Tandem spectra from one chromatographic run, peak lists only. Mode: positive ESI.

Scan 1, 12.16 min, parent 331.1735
67.0536 (100), 79.0540 (27), 81.0702 (13), 91.0551 (13), 95.0842 (9), 107.0854 (94), 125.0966 (7), 159.0771 (9), 167.0766 (7), 174.0642 (5), 189.0907 (22), 205.0832 (6), 207.1020 (46), 208.1023 (10), 217.1210 (6), 231.1011 (10), 232.1146 (8), 243.0964 (6)

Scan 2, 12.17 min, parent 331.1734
67.0537 (100), 68.0548 (9), 79.0534 (30), 81.0702 (11), 91.0537 (17), 95.0860 (14), 105.0708 (9), 107.0859 (97), 125.0947 (9), 161.0955 (8), 187.0763 (7), 189.0912 (22), 190.0941 (6), 205.0821 (11), 207.0997 (62), 208.1034 (10), 231.1018 (12), 257.1084 (6)

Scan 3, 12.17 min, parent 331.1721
67.0542 (100), 79.0537 (39), 81.0694 (12), 91.0560 (9), 95.0840 (15), 105.0696 (9), 107.0857 (86), 108.0893 (11), 125.0978 (6), 159.0832 (7), 161.0994 (7), 187.0796 (6), 189.0893 (13), 205.0826 (6), 207.1005 (47), 208.1020 (9), 231.0990 (14), 233.1096 (6)

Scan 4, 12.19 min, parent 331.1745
65.0414 (8), 67.0541 (100), 79.0537 (46), 81.0703 (8), 91.0544 (13), 95.0861 (11), 105.0694 (10), 107.0845 (96), 108.0901 (12), 161.0916 (12), 167.0673 (7), 187.0741 (9), 189.0900 (30), 205.0848 (7), 207.1011 (60), 208.1056 (10), 231.1026 (12), 245.1132 (9)

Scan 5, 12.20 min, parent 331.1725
67.0541 (86), 79.0538 (39), 81.0693 (7), 91.0543 (18), 95.0847 (15), 105.0690 (10), 107.0849 (100), 108.0861 (15), 109.0928 (7), 125.0949 (8), 159.0775 (8), 161.0959 (10), 189.0897 (18), 191.1076 (9), 205.0836 (13), 207.1019 (56), 243.0977 (8), 257.1125 (7)

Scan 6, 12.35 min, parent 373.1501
95.0481 (16), 221.0836 (5), 225.1038 (5), 231.0606 (6), 240.1858 (5), 244.0624 (5), 245.0858 (9), 255.0810 (5), 259.0989 (33), 260.1197 (7), 263.0897 (4), 285.1342 (5), 313.1412 (100), 314.1490 (20), 335.2906 (6), 341.1346 (15), 342.1338 (8), 371.1469 (7)

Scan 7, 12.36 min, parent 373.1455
95.0490 (17), 229.1385 (7), 231.1231 (7), 245.0820 (6), 259.0931 (46), 313.1443 (100), 314.1526 (25), 321.1083 (6), 339.1570 (7), 341.1401 (15), 342.1357 (7), 371.1273 (5)

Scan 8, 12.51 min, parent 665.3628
125.0990 (8), 167.0960 (5), 177.1802 (6), 191.1826 (6), 201.1646 (7), 203.1888 (7), 219.1624 (6), 247.1705 (6), 261.1801 (8), 407.3268 (21), 409.3692 (8), 435.3297 (11), 453.3342 (100), 454.3379 (36), 455.3434 (9), 471.3398 (11), 472.3347 (6), 647.3148 (7)

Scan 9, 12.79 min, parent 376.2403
161.1441 (40), 210.1222 (34), 247.0268 (34), 251.1739 (41), 292.2029 (100), 292.2489 (39), 293.1862 (83), 302.1869 (91)

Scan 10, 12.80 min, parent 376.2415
209.1279 (48), 213.0414 (12), 218.1058 (11), 219.1178 (13), 241.7374 (12), 275.1778 (23), 292.1987 (68), 293.1993 (50), 294.1965 (29), 302.1855 (100), 302.2462 (42), 303.1809 (30), 331.1342 (11), 358.2470 (24)

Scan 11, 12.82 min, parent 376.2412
57.0689 (7), 179.0512 (7), 208.1414 (9), 209.1291 (59), 210.1311 (9), 218.1266 (11), 219.1101 (8), 275.1738 (12), 276.1833 (8), 292.2022 (87), 293.1894 (70), 294.1946 (11), 302.1868 (100), 302.3211 (7), 303.1847 (21), 357.2889 (8), 358.2482 (15), 359.2255 (7)

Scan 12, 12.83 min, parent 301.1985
69.0698 (13), 109.0994 (14), 147.0829 (29), 159.0800 (29), 161.0961 (100), 173.0970 (17), 175.0770 (20), 175.1106 (47), 185.0958 (19), 189.0923 (27), 191.1069 (21), 209.1329 (16), 213.1268 (20), 215.1420 (83), 216.1492 (14), 227.1439 (46), 241.1599 (16), 283.2032 (15)

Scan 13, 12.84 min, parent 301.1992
69.0702 (12), 133.0637 (14), 147.0808 (31), 159.0824 (29), 161.0954 (100), 162.0984 (12), 173.0977 (31), 175.1121 (38), 185.0956 (14), 189.0892 (37), 189.1259 (12), 191.1058 (17), 201.1230 (14), 209.1310 (27), 215.1437 (75), 227.1406 (55), 245.1512 (13), 283.2036 (18)

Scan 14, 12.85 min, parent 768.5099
376.2592 (100), 376.3878 (4), 377.2605 (30), 378.2579 (5), 393.2852 (85), 394.2809 (17), 395.2860 (5)

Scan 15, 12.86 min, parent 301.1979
121.0677 (13), 133.0649 (19), 147.0804 (21), 159.0825 (33), 161.0965 (100), 162.1030 (13), 171.0775 (14), 173.0955 (27), 175.0739 (19), 175.1108 (47), 185.1009 (13), 189.0931 (23), 191.1040 (19), 209.1284 (15), 215.1416 (65), 216.1429 (18), 227.1433 (49), 245.1495 (11)

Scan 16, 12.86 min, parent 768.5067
376.2593 (100), 376.4084 (3), 377.2646 (33), 378.2585 (6), 393.2850 (76), 394.2899 (26)

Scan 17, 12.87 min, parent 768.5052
376.2600 (100), 377.2714 (17), 378.2621 (4), 393.2840 (60), 394.2879 (12)

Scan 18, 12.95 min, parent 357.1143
93.0705 (17), 107.0791 (3), 110.9653 (3), 189.0969 (5), 205.0853 (4), 207.1040 (4), 227.0963 (3), 229.0483 (100), 230.0549 (12), 231.0971 (5), 231.1486 (5), 245.1124 (5), 281.1771 (3)

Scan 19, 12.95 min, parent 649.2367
276.1969 (14), 337.1945 (14), 631.2528 (100), 632.2380 (30), 633.2801 (23), 634.2571 (15)

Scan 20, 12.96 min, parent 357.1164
93.0700 (17), 121.0682 (5), 127.0758 (3), 159.0778 (8), 159.1240 (4), 205.0816 (4), 217.1092 (6), 227.0990 (4), 229.0476 (100), 230.0495 (16), 231.0936 (5), 243.0922 (4), 243.1449 (7), 245.1854 (4)

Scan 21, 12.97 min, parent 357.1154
93.0688 (14), 187.0714 (4), 189.0908 (5), 205.0837 (3), 205.1255 (3), 215.1692 (3), 217.1310 (5), 229.0495 (100), 230.0532 (9), 244.1147 (6), 245.1180 (3)

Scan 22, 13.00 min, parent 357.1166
93.0718 (12), 205.0838 (8), 207.1010 (14), 213.0667 (5), 229.0489 (100), 230.0539 (12), 244.1131 (13), 281.1466 (10), 307.1422 (5)

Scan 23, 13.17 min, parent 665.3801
191.0706 (44), 192.0738 (6), 203.0724 (14), 205.0850 (67), 206.0944 (6), 215.1427 (12), 219.1003 (16), 231.0998 (10), 245.1175 (10), 247.1317 (6), 259.1347 (72), 260.1364 (14), 269.1906 (5), 297.1834 (12), 315.1936 (100), 316.1960 (31), 593.3635 (8), 611.3762 (7)

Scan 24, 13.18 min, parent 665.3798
191.0714 (43), 192.0729 (5), 203.0706 (16), 205.0861 (58), 206.0910 (8), 215.1437 (6), 217.0849 (4), 219.1022 (23), 231.1003 (7), 245.1179 (6), 259.1326 (80), 260.1369 (14), 271.2049 (4), 297.1858 (12), 315.1960 (100), 316.1978 (23), 593.3560 (7), 611.3660 (7)

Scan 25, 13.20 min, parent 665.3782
191.0694 (47), 203.0710 (15), 205.0858 (56), 206.0907 (7), 215.1450 (10), 217.0887 (5), 219.1011 (19), 231.1020 (7), 245.1174 (7), 247.1337 (5), 259.1306 (93), 260.1369 (11), 297.1811 (14), 315.1937 (100), 316.1995 (29), 593.3757 (6), 594.3668 (7), 611.3652 (5)

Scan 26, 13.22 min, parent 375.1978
67.0552 (19), 83.0488 (57), 95.0491 (100), 113.0953 (8), 119.0852 (8), 173.1288 (9), 175.1479 (10), 177.1263 (8), 191.1400 (24), 192.1489 (10), 201.1257 (59), 213.1238 (9), 229.1220 (8), 241.1958 (8), 279.1663 (8), 297.1891 (10), 315.1942 (29), 316.2024 (11)

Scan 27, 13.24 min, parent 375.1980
67.0544 (23), 83.0490 (73), 95.0493 (100), 113.0976 (9), 119.0850 (8), 173.1276 (13), 175.1457 (12), 191.1413 (28), 201.1284 (66), 202.1350 (16), 219.1363 (8), 237.1519 (7), 241.1986 (7), 269.1917 (8), 292.1988 (6), 297.1888 (12), 315.1945 (25), 316.2027 (9)

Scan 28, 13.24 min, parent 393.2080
67.0521 (20), 83.0474 (16), 95.0490 (64), 113.0961 (14), 119.0861 (33), 133.1015 (35), 149.1005 (12), 173.1315 (15), 175.1489 (30), 191.1441 (83), 192.1493 (14), 201.1266 (59), 202.1283 (13), 219.1348 (68), 251.1699 (16), 255.1626 (22), 297.1678 (46), 376.2565 (100)

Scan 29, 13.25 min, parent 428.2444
95.0506 (54), 95.0858 (23), 113.0949 (40), 133.1035 (18), 175.1482 (35), 191.1423 (89), 201.1271 (100), 203.1450 (22), 219.1387 (62), 231.1386 (22), 237.1480 (37), 247.1393 (17), 255.1583 (23), 269.1858 (36), 297.1733 (72), 315.1923 (41), 375.2154 (50), 376.2246 (17)

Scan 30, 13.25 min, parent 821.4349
113.0978 (16), 201.1296 (10), 203.1450 (6), 255.1587 (13), 269.1876 (6), 297.1708 (50), 298.1780 (15), 309.1647 (25), 315.1945 (31), 316.1924 (7), 323.1908 (7), 333.2061 (21), 334.2084 (7), 357.2077 (25), 375.2164 (100), 376.2191 (38), 393.2295 (54), 394.2314 (19)

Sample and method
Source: Eremophila complanata
MS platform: micrOTOF-Q II
Setting: eremean
Material: leaf extract
Phylogenetic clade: h14
Dataset: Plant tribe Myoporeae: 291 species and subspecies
